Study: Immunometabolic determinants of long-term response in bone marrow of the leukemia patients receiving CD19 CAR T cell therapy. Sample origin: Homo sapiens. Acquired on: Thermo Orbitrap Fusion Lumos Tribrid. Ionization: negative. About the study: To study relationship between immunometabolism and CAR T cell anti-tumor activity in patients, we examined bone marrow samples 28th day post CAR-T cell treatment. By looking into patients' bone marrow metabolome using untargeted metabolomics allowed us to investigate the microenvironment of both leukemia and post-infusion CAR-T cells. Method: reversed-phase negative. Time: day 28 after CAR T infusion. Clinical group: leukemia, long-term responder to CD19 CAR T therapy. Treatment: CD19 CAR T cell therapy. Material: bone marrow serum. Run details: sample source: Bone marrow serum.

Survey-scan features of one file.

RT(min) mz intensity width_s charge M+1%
8.58 215.0924 2.0e5 42 - -
8.58 539.0171 1.9e5 23 - -
8.58 561.0202 1.7e5 15 - -
8.59 276.9914 1.2e6 50 - -
8.59 305.0231 1.0e6 46 - -
8.59 453.2862 8.7e5 2 - -
8.59 251.0925 7.2e5 4 - -
8.59 407.2806 6.9e5 2 - -
8.59 343.0196 6.6e5 65 - -
8.59 269.0219 4.4e5 38 - -
8.59 237.0157 2.6e5 52 - -
8.59 279.0259 1.9e5 44 - -
8.59 603.0300 1.7e5 15 - -
8.59 517.0326 1.5e5 3 - -
8.60 229.0094 9.5e5 18 - -
8.60 595.2896 3.5e5 18 - -
8.60 289.0284 2.4e5 31 - -
8.60 227.1289 2.0e5 3 - -
8.60 173.9262 1.9e5 37 - -
8.60 102.9488 1.6e5 77 - -
8.60 279.6140 1.6e5 34 - -
8.60 214.9937 9.4e5 34 - -
8.60 292.9863 5.6e5 12 - -
8.60 495.2966 5.3e5 2 - -
8.60 550.2458 2.6e5 5 - -
8.61 249.0157 3.6e5 39 - -
8.61 315.1814 2.8e5 2 - -
8.61 409.0507 1.8e5 37 - -
8.61 565.0327 1.5e5 11 - -
8.61 329.0431 1.5e5 29 - -
8.61 335.8911 1.5e5 8 - -
8.62 625.3600 9.8e5 3 1 43
8.62 319.0388 5.2e5 35 - -
8.62 542.3369 4.3e5 57 - -
8.62 162.9988 3.7e5 5 - -
8.62 102.9336 1.6e5 9 - -
8.63 337.1423 4.4e5 6 - -
8.63 129.9363 2.6e5 58 - -
8.64 411.1851 2.3e5 4 - -
8.64 635.0362 1.8e5 12 - -
8.64 449.0448 1.6e5 9 - -
8.65 597.2361 6.8e5 2 - -
8.65 496.3043 6.1e5 4 - -
8.65 275.0129 3.0e5 62 - -
8.65 201.0145 1.6e5 23 - -
8.66 567.3178 9.9e5 3 - -
8.66 611.3806 9.8e5 3 1 33
8.66 259.0193 2.3e5 41 - -
8.66 171.0070 1.9e5 40 - -
8.66 470.9911 1.6e5 4 - -
8.67 505.2081 1.0e6 3 - -
8.67 285.2071 7.6e5 5 - -
8.67 631.2417 5.7e5 2 - -
8.67 463.0421 1.5e5 19 - -
8.68 245.1030 1.6e5 64 - -
8.69 319.0020 1.1e6 58 - -
8.69 287.0126 9.1e5 38 - -
8.69 255.8222 2.3e5 22 - -
8.69 364.9870 1.6e5 11 - -
8.70 262.9946 8.2e5 65 - -
8.70 235.0001 5.3e5 60 - -
8.70 530.3022 2.6e5 45 - -
8.70 213.0145 2.2e5 26 - -
8.70 185.1183 1.7e5 3 - -
8.70 519.0293 1.5e5 4 - -
8.71 329.0044 9.8e5 22 - -
8.71 236.9793 9.7e5 4 - -
8.71 252.9742 2.3e5 4 - -
8.71 233.0208 2.1e5 4 - -
8.71 663.0302 1.8e5 12 - -
8.71 361.0492 1.7e5 4 - -
8.71 295.1317 1.7e5 2 - -
8.71 291.0265 1.7e5 35 - -
8.72 313.0294 1.6e5 6 - -
8.73 333.0177 7.9e5 75 - -
8.73 277.0099 5.0e5 59 - -
8.73 270.9814 3.6e5 52 - -
8.73 193.0086 2.0e5 30 - -
8.73 301.2023 1.9e5 5 - -
8.73 234.9833 1.8e5 5 - -
8.74 272.9970 9.0e5 40 - -
8.74 443.2574 8.5e5 2 - -
8.74 543.2553 4.9e5 2 - -
8.74 473.0443 1.7e5 4 - -
8.74 521.0069 1.5e5 5 - -
8.75 213.0226 6.4e5 5 - -
8.75 294.9825 5.0e5 5 - -
8.75 500.1358 4.1e5 9 - -
8.76 385.1689 1.0e6 5 - -
8.76 255.1602 5.8e5 2 - -
8.77 224.9961 6.8e5 42 - -
8.77 230.9880 6.8e5 33 - -
8.78 361.0103 1.1e6 61 - -
8.78 316.9867 8.6e5 18 - -
8.78 347.0333 3.9e5 54 - -
8.78 329.0231 3.7e5 46 - -
8.78 239.0130 2.4e5 51 - -
8.78 333.0545 2.0e5 20 - -
8.78 553.0330 1.8e5 8 - -
8.78 431.0531 1.6e5 4 - -
8.79 318.9825 8.8e5 30 - -
8.79 447.1349 8.7e5 8 - -
8.79 281.0033 8.4e5 15 - -
8.79 288.9915 6.2e5 53 - -
8.79 219.0051 4.6e5 37 - -
8.79 331.0389 2.6e5 19 - -
8.79 612.2617 2.0e5 34 - -
8.79 561.0203 1.8e5 5 - -
8.80 280.9851 7.7e5 45 - -
8.80 296.9793 5.7e5 7 - -
8.80 317.0231 4.9e5 51 - -
8.80 297.0169 4.2e5 59 - -
8.80 321.1474 3.6e5 5 - -
8.80 286.9761 1.9e5 2 - -
8.80 557.0071 1.6e5 6 - -
8.81 743.5435 1.5e5 3 - -
8.82 611.3806 4.9e5 6 - -
8.82 535.0423 1.7e5 4 - -
8.82 446.9910 1.7e5 13 - -
8.83 459.2733 8.0e5 2 - -
8.83 349.0293 4.3e5 50 - -
8.83 251.0117 3.8e5 43 - -
8.83 379.0394 3.5e5 44 - -
8.83 221.0039 3.2e5 104 - -
8.83 227.0123 3.0e5 45 - -
8.83 497.0447 2.3e5 24 - -
8.83 140.9959 2.2e5 33 - -
8.83 363.0450 1.9e5 11 - -
8.84 335.0137 8.9e5 58 - -
8.84 506.2656 8.3e5 2 - -
8.84 315.0076 7.9e5 59 - -
8.84 584.2822 7.7e5 2 - -
8.84 267.0062 7.2e5 51 - -
8.84 307.0191 7.0e5 22 - -
8.84 319.0192 6.3e5 39 - -
8.84 342.9832 6.3e5 6 - -
8.84 547.2242 5.9e5 2 - -
8.84 241.1446 4.2e5 2 - -
8.84 309.0169 3.7e5 48 - -
8.84 198.9989 3.4e5 37 - -
8.84 352.0861 2.4e5 3 - -
8.84 357.0366 2.2e5 24 - -
8.84 310.9773 2.0e5 3 - -
8.84 543.0098 1.8e5 5 - -
8.85 295.0011 7.3e5 50 - -
8.85 178.2978 4.7e5 3 - -
8.85 351.0449 4.2e5 32 - -
8.85 301.0285 2.5e5 35 - -
8.85 389.0427 2.0e5 10 - -
8.86 478.1984 1.1e6 3 - -
8.86 293.0223 3.3e5 31 - -
8.87 261.0156 5.0e5 41 - -
8.87 375.0262 4.9e5 70 - -
8.87 324.0171 2.0e5 23 - -
8.88 245.0029 6.8e5 48 - -
8.88 427.0405 3.8e5 86 - -
8.88 537.0195 1.8e5 6 - -
8.89 346.9949 1.0e6 19 - -
8.89 356.9793 2.1e5 6 - -
8.89 321.0350 1.5e5 2 - -
8.90 350.2102 5.6e5 3 - -
8.91 281.0219 2.7e5 45 - -
8.92 334.9772 4.8e5 20 - -
8.92 185.0029 1.7e5 5 - -
8.93 339.0257 4.9e5 35 - -
8.93 306.9824 4.6e5 24 - -
8.93 328.9860 3.9e5 51 - -
8.93 207.0052 2.2e5 3 - -
8.94 498.2898 6.1e5 4 - -
8.94 502.9973 1.9e5 6 - -
8.95 338.9886 1.2e6 18 - -
8.95 271.0195 2.8e5 67 - -
8.95 443.0530 2.1e5 6 - -
8.96 361.1634 6.3e5 2 - -
8.96 231.0052 5.9e5 48 - -
8.96 556.3180 2.2e5 7 - -
8.96 245.0209 2.1e5 21 - -
8.96 243.1602 1.7e5 4 - -
8.97 257.1758 1.2e6 2 - -
8.98 298.9763 5.1e5 8 - -
8.98 331.0212 4.9e5 131 - -
8.98 327.0255 3.4e5 44 - -
8.99 325.0099 1.2e6 22 - -
8.99 311.0134 6.1e5 65 - -
8.99 383.0511 3.4e5 28 - -
8.99 371.0321 3.2e5 39 - -
8.99 564.3308 2.8e5 49 - -
8.99 241.1445 1.9e5 5 - -
9.00 407.0331 4.6e5 64 - -
9.00 478.9966 2.3e5 18 - -
9.01 369.0353 7.6e5 51 - -
9.01 143.0714 2.4e5 62 - -
9.01 525.0004 2.1e5 4 - -
9.02 337.0099 1.2e6 35 - -
9.02 353.0041 1.2e6 60 - -
9.02 223.1340 1.1e6 2 - -
9.02 332.9982 1.0e6 50 - -
9.02 357.0162 8.9e5 29 - -
9.02 365.0237 8.6e5 64 - -
9.02 353.0239 7.4e5 64 - -
9.02 347.0137 6.7e5 55 - -
9.02 327.0075 6.6e5 48 - -
9.02 210.9992 4.6e5 57 - -
9.02 341.0231 4.2e5 51 - -
9.02 361.0294 3.9e5 43 - -
9.02 283.1913 3.5e5 5 - -
9.02 399.0461 2.5e5 30 - -
9.02 320.9795 2.4e5 7 - -
9.02 523.0601 2.3e5 4 - -
9.02 595.0232 2.2e5 7 - -
9.03 298.9944 1.2e6 5 - -
9.03 611.3808 3.1e5 4 - -
9.03 342.0074 2.2e5 11 - -
9.04 529.2058 8.8e5 2 - -
9.04 321.1475 4.1e5 4 - -
9.04 134.8946 3.3e5 58 - -
9.04 367.0396 3.3e5 49 - -
9.04 187.1340 2.9e5 5 - -
9.04 491.0539 2.5e5 24 - -
9.04 553.0132 2.0e5 4 - -
9.05 309.1710 1.0e6 3 - -
9.05 312.9920 6.6e5 49 - -
9.05 227.0384 5.5e5 6 - -
9.05 439.0396 4.0e5 59 - -
9.05 128.9966 2.4e5 72 - -
9.06 204.9894 9.7e5 40 - -
9.06 317.0040 9.5e5 51 - -
9.06 359.0139 6.9e5 47 - -
9.06 367.0197 6.9e5 65 - -
9.06 232.9844 6.9e5 37 - -
9.06 373.0296 3.5e5 33 - -
9.06 325.0291 3.0e5 54 - -
9.06 571.0227 2.6e5 18 - -
9.06 365.0411 2.1e5 7 - -
9.06 363.0449 1.9e5 5 - -
9.07 344.9793 3.3e5 4 - -
9.08 366.9832 3.4e5 25 - -
9.08 295.0199 2.8e5 71 - -
9.08 345.0351 2.4e5 6 - -
9.09 350.9888 8.1e5 42 - -
9.09 593.0265 2.3e5 5 - -
9.09 551.0350 2.1e5 5 - -
9.10 478.1986 5.7e5 2 - -
9.10 392.9801 4.3e5 35 - -
9.10 397.0109 1.1e6 54 - -
9.10 370.9947 9.9e5 41 - -
9.10 331.0015 9.3e5 55 - -
9.10 236.9958 7.5e5 65 - -
9.10 379.0199 7.2e5 52 - -
9.10 385.0300 6.4e5 52 - -
9.10 464.3149 5.0e5 17 - -
9.10 216.9894 4.9e5 53 - -
9.10 263.0119 4.9e5 81 - -
9.10 330.9825 4.3e5 36 - -
9.10 285.2070 4.0e5 4 - -
9.10 351.0258 3.7e5 40 - -
9.10 583.0231 2.9e5 14 - -
9.10 491.0536 2.5e5 5 - -
9.11 399.0262 7.0e5 60 - -
9.11 397.0301 6.7e5 64 - -
9.11 378.9835 2.7e5 12 - -
9.11 608.3191 2.2e5 7 - -
9.12 524.3361 9.4e5 21 1 34
9.12 565.0322 3.3e5 32 - -
9.12 320.9791 2.8e5 4 - -
9.12 591.0483 2.4e5 4 - -
9.12 402.9843 2.4e5 12 - -
9.13 363.0075 1.0e6 45 - -
9.13 401.0419 6.0e5 59 - -
9.13 381.0353 4.1e5 56 - -
9.13 359.0328 3.5e5 47 - -
9.13 575.0157 2.2e5 6 - -
9.14 343.0005 1.2e6 22 - -
9.14 195.1390 8.1e5 2 - -
9.15 405.0362 2.7e5 25 - -
9.16 383.0315 4.6e5 31 - -
9.16 411.0464 3.3e5 37 - -
9.16 393.0357 3.1e5 37 - -
9.16 471.0464 2.8e5 58 - -
9.17 417.0173 1.1e6 47 - -
9.17 375.0070 9.8e5 38 - -
9.17 377.0045 8.7e5 50 - -
9.17 364.9854 4.4e5 55 - -
9.17 403.0386 2.9e5 33 - -
9.17 587.0364 2.6e5 7 - -
9.18 592.3626 5.3e5 14 - -
9.18 389.0230 5.3e5 55 - -
9.18 336.9731 2.4e5 5 - -
9.19 321.1475 3.9e5 5 - -
9.19 395.0336 3.8e5 110 - -
9.19 445.0489 3.2e5 33 - -
9.19 581.0258 2.3e5 12 - -
9.20 584.3574 6.0e5 2 - -
9.20 323.1631 5.6e5 4 - -
9.20 341.2334 4.9e5 6 - -
9.20 575.0355 3.2e5 10 - -
9.20 397.1693 3.2e5 3 - -
9.20 482.9901 2.3e5 2 - -
9.21 393.0170 7.5e5 65 - -
9.21 369.0164 6.3e5 47 - -
9.21 417.0367 5.1e5 60 - -
9.21 325.1845 4.6e5 87 - -
9.21 424.9867 4.4e5 54 - -
9.21 243.0062 3.1e5 73 - -
9.21 143.0714 2.4e5 6 - -
9.22 388.9857 5.6e5 25 - -
9.22 391.0203 5.4e5 44 - -
9.22 415.0578 2.9e5 34 - -
9.23 387.0075 7.9e5 49 - -
9.23 378.9831 3.1e5 9 - -
9.24 271.1914 7.4e5 2 - -
9.24 503.0530 3.0e5 11 - -
9.24 236.9793 2.4e5 5 - -
9.25 431.3171 1.1e6 2 - -
9.25 285.2070 8.4e5 5 - -
9.25 371.1897 4.6e5 7 - -
9.25 391.0395 2.6e5 44 - -
9.26 419.0142 8.7e5 47 - -
9.26 401.0229 6.5e5 37 - -
9.26 283.1913 6.3e5 4 - -
9.26 294.9822 5.5e5 24 - -
9.26 491.0531 3.1e5 10 - -
9.26 443.0527 2.7e5 21 - -
9.27 377.0231 6.2e5 61 - -
9.27 248.9960 5.8e5 91 - -
9.28 429.0176 7.9e5 57 - -
9.28 415.0391 3.1e5 27 - -
9.28 548.9995 2.3e5 5 - -
9.29 469.2269 2.7e5 4 - -
9.30 394.9953 8.1e5 43 - -
9.30 360.9917 6.9e5 31 - -
9.30 421.0297 5.4e5 34 - -
9.30 806.5821 4.4e5 20 - -
9.31 392.9983 9.1e5 42 - -
9.31 407.0142 7.5e5 43 - -
9.31 269.0023 7.1e5 76 - -
9.31 420.9927 6.9e5 43 - -
9.31 400.9864 4.9e5 46 - -
9.31 441.0365 4.4e5 59 - -
9.31 431.0525 2.6e5 30 - -
9.33 372.9912 9.3e5 29 - -
9.33 194.9243 2.8e5 13 - -
9.34 340.9849 7.0e5 20 - -
9.34 312.1722 6.2e5 29 - -
9.34 423.0273 4.9e5 48 - -
9.34 356.9790 4.7e5 8 - -
9.34 812.5811 3.5e5 20 - -
9.34 320.9789 3.2e5 5 - -
9.34 853.5797 3.1e5 18 - -
9.34 871.5519 2.7e5 7 - -
9.35 537.0380 3.6e5 71 - -
9.35 487.0403 3.5e5 40 - -
9.35 571.0217 3.1e5 7 - -
9.35 857.6099 2.6e5 6 - -
9.36 471.0270 6.5e5 38 - -
9.36 555.3501 5.3e5 18 - -
9.36 453.0364 4.1e5 40 - -
9.36 368.9794 3.5e5 30 - -
9.36 719.5354 3.4e5 9 - -
9.36 351.0448 2.4e5 7 - -
9.37 449.0433 5.0e5 49 - -
9.37 443.0336 4.8e5 44 - -
9.37 505.0495 3.5e5 28 - -
9.37 459.0470 3.3e5 71 - -
9.37 583.0225 2.9e5 12 - -
9.37 507.0653 2.6e5 4 - -
9.38 451.0209 8.4e5 53 - -
9.38 441.0181 7.6e5 52 - -
9.38 513.0363 5.9e5 48 - -
9.38 489.0369 5.1e5 52 - -
9.38 495.0458 5.0e5 45 - -
9.38 521.0433 4.3e5 46 - -
9.38 413.0422 4.0e5 51 - -
9.38 497.0611 3.7e5 41 - -
9.38 538.9959 3.4e5 22 - -
9.38 553.0502 3.4e5 14 - -
9.38 485.0432 3.3e5 40 - -
9.38 186.9988 2.5e5 6 - -
9.39 527.2605 8.0e5 3 - -
9.39 473.0243 7.1e5 43 - -
9.39 537.2156 6.7e5 2 - -
9.39 178.2962 6.6e5 12 - -
9.39 521.0053 6.5e5 40 - -
9.39 433.0298 5.4e5 38 - -
9.39 607.2044 5.4e5 2 - -
9.39 608.2036 5.3e5 3 - -
9.39 475.0398 4.6e5 50 - -
9.39 521.2430 3.9e5 3 - -
9.39 481.0497 3.5e5 51 - -
9.39 555.0468 3.0e5 27 - -
9.39 425.0425 2.6e5 15 - -
9.39 503.0526 2.5e5 8 - -
9.40 449.2444 1.2e6 2 - -
9.40 481.0300 7.8e5 48 - -
9.40 493.0304 6.8e5 47 - -
9.40 499.0403 6.4e5 44 - -
9.40 282.9811 5.5e5 34 - -
9.40 525.0368 4.5e5 57 - -
9.40 448.9866 4.4e5 40 - -
9.40 436.9865 4.4e5 56 - -
